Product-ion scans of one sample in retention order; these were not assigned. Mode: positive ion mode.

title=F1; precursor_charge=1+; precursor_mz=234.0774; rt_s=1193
MZ | Relative intensity (%)
--- | ---
112.0740 | 30
144.9935 | 100
234.0776 | 64
//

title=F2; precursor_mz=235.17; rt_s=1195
MZ | Relative intensity (%)
--- | ---
78.9889 | 3
112.0739 | 13
128.9539 | 11
144.9934 | 47
145.9971 | 4
235.1699 | 100
//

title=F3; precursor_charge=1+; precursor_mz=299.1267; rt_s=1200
MZ | Relative intensity (%)
--- | ---
52.9351 | 5
57.0712 | 7
65.9237 | 5
73.0989 | 6
130.9388 | 50
161.1736 | 7
173.9681 | 6
187.0019 | 100
199.0285 | 9
239.1147 | 13
243.0649 | 11
249.2452 | 6
253.0811 | 8
//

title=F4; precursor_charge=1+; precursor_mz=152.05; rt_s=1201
MZ | Relative intensity (%)
--- | ---
58.0663 | 14
59.0741 | 22
88.1067 | 2
89.0608 | 1
105.9467 | 1
152.0478 | 100
//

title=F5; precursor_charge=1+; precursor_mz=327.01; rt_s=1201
MZ | Relative intensity (%)
--- | ---
98.9850 | 100
174.9927 | 48
251.0010 | 15
//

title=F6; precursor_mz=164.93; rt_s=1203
MZ | Relative intensity (%)
--- | ---
62.9828 | 11
119.0196 | 31
137.0297 | 9
142.0358 | 100
160.0461 | 12
164.9309 | 67
//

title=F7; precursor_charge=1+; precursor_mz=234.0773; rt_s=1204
MZ | Relative intensity (%)
--- | ---
112.0742 | 34
144.9935 | 100
234.0777 | 66
//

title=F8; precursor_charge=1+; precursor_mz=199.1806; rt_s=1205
MZ | Relative intensity (%)
--- | ---
69.0709 | 19
74.0974 | 100
100.0766 | 33
111.1175 | 20
199.1814 | 67
//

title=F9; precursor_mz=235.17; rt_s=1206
MZ | Relative intensity (%)
--- | ---
57.0710 | 3
112.0740 | 13
128.9540 | 12
144.9935 | 47
146.9888 | 3
179.1069 | 4
212.8229 | 3
235.1701 | 100
//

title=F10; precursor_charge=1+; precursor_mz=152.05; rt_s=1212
MZ | Relative intensity (%)
--- | ---
58.0663 | 15
59.0741 | 19
66.9435 | 1
88.1069 | 2
89.0604 | 1
152.0479 | 100
//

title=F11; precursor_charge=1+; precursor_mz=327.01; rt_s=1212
MZ | Relative intensity (%)
--- | ---
98.9851 | 100
174.9927 | 37
251.0020 | 15
//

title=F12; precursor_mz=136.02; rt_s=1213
MZ | Relative intensity (%)
--- | ---
59.0504 | 3
111.0818 | 3
128.8942 | 3
136.0220 | 100
//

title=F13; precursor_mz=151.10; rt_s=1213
MZ | Relative intensity (%)
--- | ---
58.0663 | 65
59.0741 | 100
64.9199 | 6
67.8999 | 6
88.1068 | 30
89.0605 | 36
89.9568 | 6
134.1121 | 27
//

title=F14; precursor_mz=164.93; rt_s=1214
MZ | Relative intensity (%)
--- | ---
60.9224 | 4
62.9828 | 20
119.0197 | 35
142.0356 | 100
160.0456 | 7
164.9311 | 67
//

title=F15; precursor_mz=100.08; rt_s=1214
MZ | Relative intensity (%)
--- | ---
55.0554 | 23
56.9659 | 9
59.0615 | 55
69.0345 | 3
71.9529 | 7
72.0820 | 2
83.0865 | 48
100.0765 | 100
//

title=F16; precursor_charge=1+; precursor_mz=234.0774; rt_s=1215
MZ | Relative intensity (%)
--- | ---
112.0742 | 27
144.9936 | 100
234.0780 | 68
//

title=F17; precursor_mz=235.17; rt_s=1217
MZ | Relative intensity (%)
--- | ---
52.9502 | 2
76.0560 | 2
82.9198 | 2
112.0741 | 16
128.9543 | 6
144.9937 | 50
145.9974 | 4
146.9895 | 3
179.1073 | 4
235.1701 | 100
//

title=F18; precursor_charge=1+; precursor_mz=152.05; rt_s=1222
MZ | Relative intensity (%)
--- | ---
58.0663 | 13
59.0741 | 22
80.8948 | 1
88.1070 | 2
111.0807 | 1
134.1121 | 1
152.0479 | 100
//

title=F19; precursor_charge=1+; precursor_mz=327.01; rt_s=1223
MZ | Relative intensity (%)
--- | ---
98.9850 | 100
174.9930 | 47
251.0011 | 18
//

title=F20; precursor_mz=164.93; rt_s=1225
MZ | Relative intensity (%)
--- | ---
53.9732 | 4
62.9827 | 10
69.0650 | 5
84.8997 | 5
91.0546 | 6
113.1462 | 6
119.0195 | 34
142.0354 | 100
160.0459 | 12
164.9315 | 80
//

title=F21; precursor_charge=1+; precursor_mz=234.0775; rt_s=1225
MZ | Relative intensity (%)
--- | ---
112.0743 | 30
128.9544 | 11
144.9937 | 100
234.0777 | 76
//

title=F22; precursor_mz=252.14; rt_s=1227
MZ | Relative intensity (%)
--- | ---
59.0503 | 7
69.0345 | 7
98.9850 | 100
104.1077 | 67
132.1019 | 19
161.0979 | 4
174.9931 | 11
195.0988 | 5
201.2272 | 5
//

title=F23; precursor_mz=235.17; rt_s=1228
MZ | Relative intensity (%)
--- | ---
57.0709 | 3
112.0743 | 20
128.9540 | 21
144.9937 | 48
145.9965 | 5
146.9889 | 3
161.8843 | 3
179.1075 | 5
235.1699 | 100
//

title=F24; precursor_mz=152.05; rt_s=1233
MZ | Relative intensity (%)
--- | ---
58.0663 | 16
59.0741 | 21
88.1069 | 2
89.0605 | 1
99.0556 | 1
152.0478 | 100
//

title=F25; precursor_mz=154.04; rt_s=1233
MZ | Relative intensity (%)
--- | ---
58.0662 | 85
59.0741 | 100
95.0613 | 33
149.9729 | 26
//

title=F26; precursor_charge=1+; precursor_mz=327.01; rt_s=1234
MZ | Relative intensity (%)
--- | ---
98.9850 | 100
174.9930 | 36
251.0014 | 18
//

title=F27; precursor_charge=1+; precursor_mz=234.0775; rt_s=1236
MZ | Relative intensity (%)
--- | ---
112.0741 | 30
128.9542 | 5
144.9936 | 100
149.0603 | 4
234.0780 | 80
//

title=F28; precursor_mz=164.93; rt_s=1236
MZ | Relative intensity (%)
--- | ---
57.0413 | 5
62.9828 | 11
65.0359 | 6
77.1129 | 5
119.0199 | 43
124.0249 | 9
142.0357 | 89
155.9023 | 7
160.0468 | 10
164.9313 | 100
//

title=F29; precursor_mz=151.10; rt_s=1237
MZ | Relative intensity (%)
--- | ---
58.0663 | 63
59.0741 | 100
88.1068 | 36
89.0608 | 14
122.0327 | 12
134.0612 | 10
//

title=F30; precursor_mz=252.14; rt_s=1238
MZ | Relative intensity (%)
--- | ---
59.0502 | 5
69.0342 | 5
73.8854 | 5
98.9850 | 100
104.1079 | 56
132.1033 | 4
174.9925 | 5
//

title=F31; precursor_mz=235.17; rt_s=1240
MZ | Relative intensity (%)
--- | ---
56.9132 | 2
57.0711 | 3
112.0741 | 10
128.9542 | 11
144.9936 | 41
145.9966 | 3
146.9901 | 3
179.1075 | 3
235.1701 | 100
//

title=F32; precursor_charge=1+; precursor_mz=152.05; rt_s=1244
MZ | Relative intensity (%)
--- | ---
58.0663 | 14
59.0741 | 23
88.1069 | 2
89.0604 | 1
134.1125 | 1
152.0479 | 100
//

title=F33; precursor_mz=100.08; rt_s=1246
MZ | Relative intensity (%)
--- | ---
55.0553 | 20
56.9658 | 6
58.0298 | 2
59.0615 | 41
71.9528 | 3
72.0456 | 2
72.0816 | 2
83.0865 | 46
100.0765 | 100
//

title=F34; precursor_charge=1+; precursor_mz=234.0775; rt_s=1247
MZ | Relative intensity (%)
--- | ---
112.0741 | 32
128.9538 | 4
144.9935 | 100
234.0779 | 80
//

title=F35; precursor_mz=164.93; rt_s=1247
MZ | Relative intensity (%)
--- | ---
62.9829 | 7
78.0061 | 5
96.8531 | 5
101.0092 | 7
119.0194 | 36
142.0354 | 100
160.0467 | 10
164.9310 | 96
//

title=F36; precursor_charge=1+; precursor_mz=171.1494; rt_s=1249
MZ | Relative intensity (%)
--- | ---
72.0454 | 32
83.0866 | 6
89.0719 | 54
171.1499 | 100
//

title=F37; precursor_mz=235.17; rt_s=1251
MZ | Relative intensity (%)
--- | ---
57.0713 | 2
84.9423 | 3
109.8509 | 3
112.0742 | 20
128.9541 | 13
144.9937 | 44
146.9889 | 4
235.1699 | 100
//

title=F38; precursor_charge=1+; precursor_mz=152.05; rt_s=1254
MZ | Relative intensity (%)
--- | ---
58.0663 | 18
59.0741 | 22
81.0972 | 1
88.1071 | 1
114.0776 | 1
152.0478 | 100
//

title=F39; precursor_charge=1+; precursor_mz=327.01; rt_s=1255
MZ | Relative intensity (%)
--- | ---
98.9850 | 100
174.9928 | 32
251.0012 | 14
//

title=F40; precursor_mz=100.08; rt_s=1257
MZ | Relative intensity (%)
--- | ---
55.0554 | 27
56.9659 | 7
58.0299 | 3
59.0615 | 53
71.9529 | 2
72.0819 | 3
83.0865 | 45
100.0765 | 100
//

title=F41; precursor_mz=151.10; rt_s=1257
MZ | Relative intensity (%)
--- | ---
50.0062 | 5
58.0663 | 63
59.0741 | 100
60.0684 | 5
66.9139 | 5
81.8934 | 5
86.0287 | 5
88.1068 | 34
89.0606 | 31
95.0296 | 7
134.1121 | 24
//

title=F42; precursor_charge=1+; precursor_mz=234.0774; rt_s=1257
MZ | Relative intensity (%)
--- | ---
112.0742 | 32
128.9540 | 12
144.9936 | 100
234.0775 | 65
//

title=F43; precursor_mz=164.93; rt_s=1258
MZ | Relative intensity (%)
--- | ---
62.9827 | 12
90.8610 | 5
102.9563 | 5
118.0932 | 6
119.0197 | 29
142.0356 | 95
160.0459 | 9
164.9311 | 100
//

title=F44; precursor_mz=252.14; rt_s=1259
MZ | Relative intensity (%)
--- | ---
59.0503 | 9
69.0346 | 7
86.9761 | 5
98.9851 | 100
104.1078 | 68
162.9663 | 6
212.0571 | 5
//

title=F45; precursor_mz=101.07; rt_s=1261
MZ | Relative intensity (%)
--- | ---
55.0554 | 16
59.0615 | 100
60.0455 | 7
72.0819 | 7
74.0610 | 4
83.0864 | 23
//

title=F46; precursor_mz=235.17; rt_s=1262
MZ | Relative intensity (%)
--- | ---
112.0739 | 14
128.9541 | 17
144.9936 | 50
145.9976 | 4
179.1068 | 3
235.1698 | 100
//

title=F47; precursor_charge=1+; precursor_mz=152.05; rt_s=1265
MZ | Relative intensity (%)
--- | ---
58.0662 | 16
59.0741 | 22
152.0478 | 100
//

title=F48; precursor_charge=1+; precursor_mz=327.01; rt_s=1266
MZ | Relative intensity (%)
--- | ---
98.9850 | 100
174.9927 | 52
251.0017 | 12
//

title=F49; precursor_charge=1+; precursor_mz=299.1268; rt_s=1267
MZ | Relative intensity (%)
--- | ---
92.9938 | 5
130.9392 | 45
187.0018 | 100
243.0650 | 22
//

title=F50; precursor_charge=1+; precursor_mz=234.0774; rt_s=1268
MZ | Relative intensity (%)
--- | ---
112.0741 | 24
128.9540 | 10
144.9936 | 100
234.0778 | 61
//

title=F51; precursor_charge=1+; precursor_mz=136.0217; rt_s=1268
MZ | Relative intensity (%)
--- | ---
59.1382 | 3
66.3560 | 3
90.7606 | 3
136.0221 | 100
//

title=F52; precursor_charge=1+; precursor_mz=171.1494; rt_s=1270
MZ | Relative intensity (%)
--- | ---
72.0454 | 30
83.0866 | 7
89.0719 | 59
171.1499 | 100
//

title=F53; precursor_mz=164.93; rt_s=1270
MZ | Relative intensity (%)
--- | ---
62.9828 | 9
109.0545 | 5
119.0199 | 28
142.0356 | 75
149.8817 | 5
160.0467 | 10
160.0951 | 6
164.9310 | 100
//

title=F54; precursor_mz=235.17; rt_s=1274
MZ | Relative intensity (%)
--- | ---
50.9843 | 3
55.9310 | 2
83.0961 | 2
102.0627 | 3
112.0742 | 14
128.9540 | 15
144.9939 | 44
145.9962 | 4
146.9901 | 3
179.1073 | 4
212.8378 | 2
220.8689 | 3
223.7760 | 2
235.1701 | 100
//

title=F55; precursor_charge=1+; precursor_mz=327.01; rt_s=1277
MZ | Relative intensity (%)
--- | ---
98.9850 | 100
174.9930 | 37
251.0014 | 13
//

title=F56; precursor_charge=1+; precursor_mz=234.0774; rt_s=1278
MZ | Relative intensity (%)
--- | ---
112.0741 | 33
128.9546 | 6
144.9935 | 100
234.0780 | 71
//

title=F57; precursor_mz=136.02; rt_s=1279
MZ | Relative intensity (%)
--- | ---
53.9792 | 2
56.0382 | 3
62.9827 | 4
67.0843 | 3
136.0222 | 100
//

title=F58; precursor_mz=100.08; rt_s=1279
MZ | Relative intensity (%)
--- | ---
55.0554 | 25
56.9659 | 8
59.0615 | 45
71.9529 | 3
72.0817 | 3
83.0865 | 52
100.0765 | 100
//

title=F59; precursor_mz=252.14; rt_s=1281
MZ | Relative intensity (%)
--- | ---
59.0502 | 8
98.9850 | 100
104.1077 | 84
132.1017 | 9
162.9647 | 8
174.9905 | 6
180.1301 | 6
183.8940 | 6
200.2270 | 6
//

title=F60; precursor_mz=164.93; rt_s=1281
MZ | Relative intensity (%)
--- | ---
62.9828 | 20
76.0264 | 6
119.0196 | 23
142.0353 | 90
158.1685 | 6
160.0462 | 7
164.9309 | 100
//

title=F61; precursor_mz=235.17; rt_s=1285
MZ | Relative intensity (%)
--- | ---
112.0740 | 10
128.9539 | 16
144.9935 | 43
145.9959 | 9
146.9892 | 3
179.1071 | 3
235.1699 | 100
//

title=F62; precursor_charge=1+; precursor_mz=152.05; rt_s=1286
MZ | Relative intensity (%)
--- | ---
56.9740 | 1
58.0662 | 15
59.0741 | 19
71.9920 | 1
89.0604 | 1
134.0605 | 1
152.0478 | 100
//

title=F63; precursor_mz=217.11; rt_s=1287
MZ | Relative intensity (%)
--- | ---
111.0447 | 27
155.0709 | 50
173.0808 | 68
199.9833 | 7
217.1073 | 100
//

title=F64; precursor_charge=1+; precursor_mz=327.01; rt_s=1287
MZ | Relative intensity (%)
--- | ---
98.9850 | 100
174.9926 | 45
251.0018 | 17
//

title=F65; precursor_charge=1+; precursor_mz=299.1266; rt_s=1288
MZ | Relative intensity (%)
--- | ---
50.9198 | 5
57.0709 | 8
77.8810 | 5
101.8997 | 5
130.9389 | 42
150.9783 | 6
158.8700 | 5
187.0018 | 100
239.1152 | 7
243.0644 | 24
249.1960 | 6
270.2913 | 6
//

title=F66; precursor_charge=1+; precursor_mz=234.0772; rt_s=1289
MZ | Relative intensity (%)
--- | ---
112.0739 | 33
128.9541 | 10
144.9934 | 100
234.0777 | 72
//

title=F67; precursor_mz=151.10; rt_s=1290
MZ | Relative intensity (%)
--- | ---
58.0663 | 85
59.0740 | 100
89.0604 | 30
134.1123 | 9
//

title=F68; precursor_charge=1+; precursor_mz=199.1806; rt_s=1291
MZ | Relative intensity (%)
--- | ---
69.0708 | 20
74.0974 | 100
100.0766 | 25
111.1176 | 20
199.1814 | 65
//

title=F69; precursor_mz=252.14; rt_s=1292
MZ | Relative intensity (%)
--- | ---
59.0503 | 11
98.9850 | 100
104.1078 | 54
105.1441 | 5
152.8447 | 6
162.9638 | 7
//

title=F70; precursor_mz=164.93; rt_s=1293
MZ | Relative intensity (%)
--- | ---
53.9544 | 5
62.9827 | 10
95.0860 | 6
119.0197 | 29
124.0252 | 6
142.0352 | 95
160.0463 | 7
164.9308 | 100
//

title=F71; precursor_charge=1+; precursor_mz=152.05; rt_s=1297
MZ | Relative intensity (%)
--- | ---
58.0662 | 19
59.0741 | 21
68.9001 | 1
74.9198 | 1
75.0976 | 1
89.0605 | 1
134.0616 | 1
152.0478 | 100
//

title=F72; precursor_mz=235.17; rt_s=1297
MZ | Relative intensity (%)
--- | ---
55.0040 | 2
57.9091 | 2
59.9135 | 3
103.9813 | 2
108.8993 | 3
112.0741 | 13
128.9539 | 19
144.9935 | 51
145.9969 | 5
235.1699 | 100
//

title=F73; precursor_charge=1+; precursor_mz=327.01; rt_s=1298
MZ | Relative intensity (%)
--- | ---
98.9850 | 100
174.9927 | 48
251.0008 | 14
//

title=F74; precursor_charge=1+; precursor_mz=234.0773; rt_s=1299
MZ | Relative intensity (%)
--- | ---
112.0739 | 27
128.9540 | 11
144.9935 | 100
234.0781 | 76
//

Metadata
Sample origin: Sphingomonas_sp
Acquired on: Q Exactive
Study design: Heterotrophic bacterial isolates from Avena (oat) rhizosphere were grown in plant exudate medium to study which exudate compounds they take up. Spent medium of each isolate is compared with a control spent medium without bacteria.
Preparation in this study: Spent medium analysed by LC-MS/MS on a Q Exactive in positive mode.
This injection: method: Q Exactive, positive mode, LC-MS/MS; strain: URHD0057; material: spent medium; treatment: bacterial isolate incubation in plant exudates
Dataset: Avena isolates exudates uptake
